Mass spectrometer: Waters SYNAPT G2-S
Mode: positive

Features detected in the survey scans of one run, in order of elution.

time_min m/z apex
4.72 678.475 1.9e3
4.77 267.158 2.2e3
4.77 277.217 1.9e3
4.77 279.232 1.9e3
4.82 654.410 2.5e3
4.89 485.303 7.8e3
4.89 784.584 5.1e3
4.89 472.288 3.5e3
4.89 105.954 2.1e3
4.95 469.329 1.2e4
4.95 717.466 1.1e4
4.95 521.331 3.0e3
4.95 97.076 2.9e3
4.95 535.335 2.7e3
4.95 621.438 2.6e3
4.95 705.939 2.4e3
4.95 477.305 2.3e3
4.95 344.227 2.2e3
4.95 327.252 2.1e3
4.95 210.160 2.1e3
4.95 1024.623 1.8e3
5.00 665.463 2.5e3
5.00 288.253 2.3e3
5.00 551.347 2.0e3
5.05 800.576 5.5e3
5.05 486.306 2.8e3
5.05 328.176 1.9e3
5.05 172.170 1.9e3
5.10 892.539 2.7e3
5.10 617.886 2.2e3
5.10 365.162 2.1e3
5.10 584.474 2.0e3
5.10 182.063 1.9e3
5.10 118.123 1.9e3
5.15 798.562 4.5e3
5.15 697.933 2.6e3
5.15 543.339 2.5e3
5.15 650.968 2.2e3
5.15 303.232 2.0e3
5.20 114.111 2.4e3
5.20 513.322 2.1e3
5.20 936.568 2.1e3
5.25 449.364 2.4e3
5.25 135.044 2.1e3
5.38 830.568 1.4e4
5.38 709.421 5.4e3
5.38 121.040 2.6e3
5.38 363.310 1.9e3
5.43 337.274 7.0e3
5.43 519.378 2.5e3
5.43 565.855 2.0e3
5.43 590.423 1.9e3
5.48 566.427 2.8e3
5.48 612.556 2.7e3
5.48 601.875 2.1e3
5.53 792.560 6.7e3
5.53 255.232 2.2e3
5.53 152.989 1.9e3
5.58 537.352 2.6e3
5.58 848.518 2.0e3
5.63 172.095 2.4e3
5.63 936.569 2.1e3
5.68 133.068 2.4e3
5.73 447.346 3.3e3
5.73 617.887 1.9e3
5.73 952.579 1.9e3
5.73 301.215 1.9e3
5.78 718.538 1.3e4
5.78 465.338 3.0e3
5.78 273.168 2.6e3
5.78 558.415 2.5e3
5.78 678.476 1.8e3
5.86 241.203 2.4e3
5.91 230.165 2.6e3
5.91 648.438 2.2e3
5.91 331.215 1.8e3
5.96 638.572 3.8e3
5.96 579.863 2.0e3
5.96 277.217 1.9e3
6.01 667.414 2.4e3
6.06 764.523 1.1e4
6.06 719.446 3.3e3
6.06 560.327 2.4e3
6.11 313.273 1.0e4
6.11 161.133 9.9e3
6.11 135.117 6.4e3
6.11 175.148 6.1e3
6.11 366.373 5.8e3
6.11 503.325 5.4e3
6.11 149.132 5.3e3
6.11 109.101 3.9e3
6.11 133.102 3.4e3
6.11 121.101 3.2e3
6.11 367.334 2.8e3
6.11 254.248 2.7e3
6.11 441.325 2.7e3
6.11 312.168 2.7e3
6.11 355.283 2.5e3
6.11 550.629 2.3e3
6.11 521.379 2.2e3
6.11 289.253 2.1e3
6.16 782.511 1.1e4
6.16 766.533 8.2e3
6.16 280.263 3.1e3
6.16 810.529 2.9e3
6.16 455.339 2.9e3
6.16 371.055 2.8e3
6.16 634.450 2.2e3
6.16 341.265 2.1e3
6.21 563.405 2.3e3
6.26 640.536 2.1e3
6.34 494.566 4.8e3
6.39 670.449 3.6e3
6.39 503.308 2.2e3
6.39 528.404 2.1e3
6.44 149.108 2.6e3
6.44 673.483 2.5e3
6.44 697.934 2.3e3
6.44 616.959 2.2e3
6.44 713.974 2.1e3
6.44 474.863 2.1e3
6.44 836.088 2.1e3
6.44 513.325 2.0e3
6.44 139.086 2.0e3
6.44 952.578 1.8e3
6.49 691.961 2.4e3
6.49 521.332 2.4e3
6.49 519.392 2.3e3
6.49 224.128 2.3e3
6.49 625.921 2.3e3
6.49 255.232 2.3e3
6.49 437.313 2.0e3
6.54 683.501 7.5e3
6.59 627.534 1.4e4
6.59 770.556 1.1e4
6.65 838.499 1.2e4
6.75 478.328 8.5e3
6.75 739.528 7.6e3
6.75 866.522 7.0e3
6.75 890.518 4.2e3
6.93 649.518 1.3e4
7.03 880.487 9.5e3
7.03 226.121 8.8e3
7.03 777.543 8.6e3
7.03 60.081 5.2e3
7.03 503.330 4.3e3
7.08 361.274 7.4e3
7.08 343.263 6.6e3
7.13 203.180 5.0e3
7.18 519.387 2.5e3
7.18 661.912 2.5e3
7.23 873.556 3.8e3
7.23 266.172 2.2e3
7.23 226.180 2.0e3
7.31 369.351 2.8e3
7.31 367.333 2.2e3
7.31 254.248 2.2e3
7.36 132.102 2.5e3
7.36 569.381 2.5e3
7.36 85.101 2.4e3
7.36 133.102 2.4e3
7.36 293.174 2.4e3
7.36 609.281 2.3e3
7.36 433.331 2.3e3
7.41 217.018 1.3e4
7.41 640.587 1.2e4
7.41 804.492 1.0e4
7.41 638.972 3.2e3
7.41 535.334 2.6e3
7.41 343.297 2.6e3
7.41 420.317 2.3e3
7.46 640.536 2.3e3
7.51 787.468 7.6e3
7.56 892.540 4.9e3
7.61 749.038 2.0e3
7.66 734.522 2.8e3
7.66 876.660 2.5e3
7.66 199.181 2.3e3
7.66 135.117 2.3e3
7.66 1140.819 2.0e3
7.71 233.078 8.2e3
7.71 250.178 3.6e3
7.71 456.316 3.3e3
7.71 1096.793 2.6e3
7.71 149.108 2.5e3
7.71 857.593 2.4e3
7.79 789.481 4.2e3
7.79 465.339 2.7e3
7.79 691.960 2.7e3
7.79 697.933 2.6e3
7.79 121.039 2.5e3
7.79 639.900 2.4e3
7.79 533.385 2.3e3
7.79 226.180 2.2e3
7.79 474.863 2.2e3
7.79 468.388 2.2e3
7.79 365.161 2.0e3
7.79 385.234 2.0e3
7.79 267.159 2.0e3
7.79 427.283 1.9e3
7.84 297.240 2.9e3
7.84 97.076 2.4e3
7.84 503.308 2.4e3
7.84 338.231 2.1e3
7.84 267.172 2.0e3
7.89 768.590 1.4e4
7.89 501.339 3.2e3
7.89 308.208 2.8e3
7.89 242.284 2.7e3
7.89 558.416 2.4e3
7.89 521.331 2.4e3
7.89 936.567 2.3e3
7.89 470.332 2.3e3
7.89 625.921 2.2e3
7.89 289.253 2.2e3
7.89 135.044 2.1e3
7.94 813.571 4.4e3
7.94 317.115 3.2e3
7.94 194.119 3.0e3
7.94 144.982 2.7e3
7.94 132.102 2.6e3
7.94 277.105 2.5e3
7.94 587.868 2.5e3
7.94 341.265 2.4e3
7.94 669.947 2.4e3
7.94 266.172 2.3e3
7.94 85.101 2.2e3
7.94 95.086 2.1e3
7.99 512.415 2.5e3
7.99 321.131 2.5e3
7.99 426.218 2.5e3
7.99 139.087 2.4e3
7.99 628.955 2.4e3
7.99 700.557 2.4e3
7.99 293.174 2.2e3
7.99 528.404 2.2e3
7.99 241.204 2.1e3
7.99 349.183 2.1e3
7.99 692.465 2.1e3
8.04 794.566 1.2e4
8.04 788.523 5.4e3
8.04 431.241 3.8e3
8.04 505.890 3.3e3
8.04 804.491 2.7e3
8.04 455.338 2.4e3
8.04 273.168 2.4e3
8.04 543.339 2.3e3
8.04 560.327 2.3e3
8.04 133.102 2.3e3
8.04 409.181 2.2e3
8.04 673.486 2.2e3
8.04 172.095 2.1e3
8.09 742.538 1.1e4
8.09 601.519 1.1e4
8.09 693.622 4.5e3
8.09 409.279 3.9e3
8.09 529.371 3.1e3
8.09 195.123 3.1e3
8.09 573.359 2.8e3
8.09 535.902 2.6e3
8.09 727.450 2.4e3
8.09 647.934 2.4e3
8.09 705.938 2.4e3
8.09 616.958 2.3e3
8.09 477.306 2.0e3
8.14 654.602 3.1e3
8.14 817.644 2.5e3
8.14 114.092 2.4e3
8.14 667.413 2.3e3
8.14 333.146 2.2e3
8.14 195.149 2.2e3
8.19 744.583 4.9e3
8.19 747.494 4.2e3
8.19 764.471 3.4e3
8.19 495.440 3.1e3
8.19 280.263 2.3e3
8.19 472.286 2.2e3
8.27 252.145 2.6e3
8.27 371.055 2.5e3
8.27 475.325 2.5e3
8.27 133.068 2.3e3
8.27 513.324 2.2e3
8.27 1184.846 2.0e3
8.32 836.088 2.6e3
8.32 541.404 2.5e3
8.32 224.128 2.3e3
8.32 648.438 2.3e3
8.32 312.167 2.0e3
8.37 780.634 3.5e3
8.37 309.204 3.4e3
8.37 563.413 3.0e3
8.37 585.435 2.6e3
8.37 621.440 2.5e3
8.37 606.941 2.4e3
8.37 118.123 2.0e3
8.42 148.112 3.0e3
8.42 472.321 2.6e3
8.42 497.377 2.4e3
8.42 240.170 2.4e3
8.42 661.912 2.3e3
8.47 577.420 8.3e3
8.47 561.449 6.7e3
8.47 610.184 2.9e3
8.47 595.371 2.7e3
8.52 521.456 7.5e3
8.52 285.242 2.1e3
8.57 341.305 1.0e4
8.57 742.538 7.6e3
8.57 601.516 6.1e3
8.63 577.519 1.3e4
8.63 840.525 1.0e4
8.63 496.340 1.0e4
8.63 882.503 9.0e3
8.63 478.328 6.3e3
8.63 844.537 6.0e3
8.63 226.120 5.5e3
8.63 504.344 5.3e3
8.81 627.534 7.7e3
8.81 547.471 5.8e3
8.86 369.351 2.7e3
8.91 810.657 1.1e4
8.91 892.542 5.6e3
8.91 750.514 3.8e3
8.96 887.561 7.0e3
8.96 809.651 4.8e3
9.01 603.438 6.2e3
9.01 587.464 4.4e3
9.01 200.074 3.4e3
9.01 585.431 2.7e3
9.01 734.521 2.5e3
9.01 909.540 2.4e3
9.01 255.232 2.4e3
9.01 606.942 2.3e3
9.01 420.317 2.0e3
9.06 229.141 1.1e4
9.06 355.078 3.4e3
9.06 262.113 2.9e3
9.06 548.612 2.6e3
9.06 587.868 2.5e3
9.06 114.091 2.3e3
9.11 638.608 3.8e3
9.11 472.322 2.6e3
9.11 97.076 2.6e3
9.11 321.131 2.4e3
9.11 426.218 2.3e3
9.11 1096.795 2.3e3
9.11 535.335 2.1e3
9.16 661.912 2.2e3
9.24 749.509 1.3e4
9.24 876.569 8.8e3
9.24 788.025 6.9e3
9.29 516.298 6.7e3
9.29 814.621 3.1e3
9.44 561.449 3.1e3
9.44 226.180 2.2e3
9.49 736.542 9.2e3
9.49 680.481 9.2e3
9.49 707.490 8.4e3
9.49 339.289 7.1e3
9.49 509.456 4.4e3
9.49 133.101 2.9e3
9.49 369.351 2.7e3
9.49 285.242 2.7e3
9.49 628.955 2.7e3
9.49 722.504 2.6e3
9.49 709.497 2.5e3
9.54 537.536 1.3e4
9.54 587.464 3.7e3
9.54 609.282 2.5e3
9.54 367.334 2.5e3
9.54 85.101 2.5e3
9.59 559.517 7.8e3
9.59 365.277 4.6e3
9.59 603.437 3.8e3
9.59 575.491 3.6e3
9.64 194.119 3.1e3
9.64 573.359 2.3e3
9.64 409.182 2.2e3
9.64 778.046 2.1e3
9.72 317.115 3.5e3
9.82 591.437 3.5e3
9.82 575.466 3.1e3
9.87 655.470 7.8e3
9.87 639.495 5.0e3
9.87 535.470 3.5e3
9.92 902.586 9.8e3
9.92 796.583 7.7e3
9.92 892.547 2.9e3
9.92 355.283 2.1e3
10.02 746.605 9.5e3
10.02 104.107 2.7e3
10.02 528.405 2.3e3
10.07 240.171 2.3e3
10.07 496.420 2.0e3
10.07 717.466 2.0e3
10.12 381.252 7.4e3
10.12 629.456 5.4e3
10.12 129.102 2.2e3
10.12 1184.847 2.0e3
10.20 139.087 2.7e3
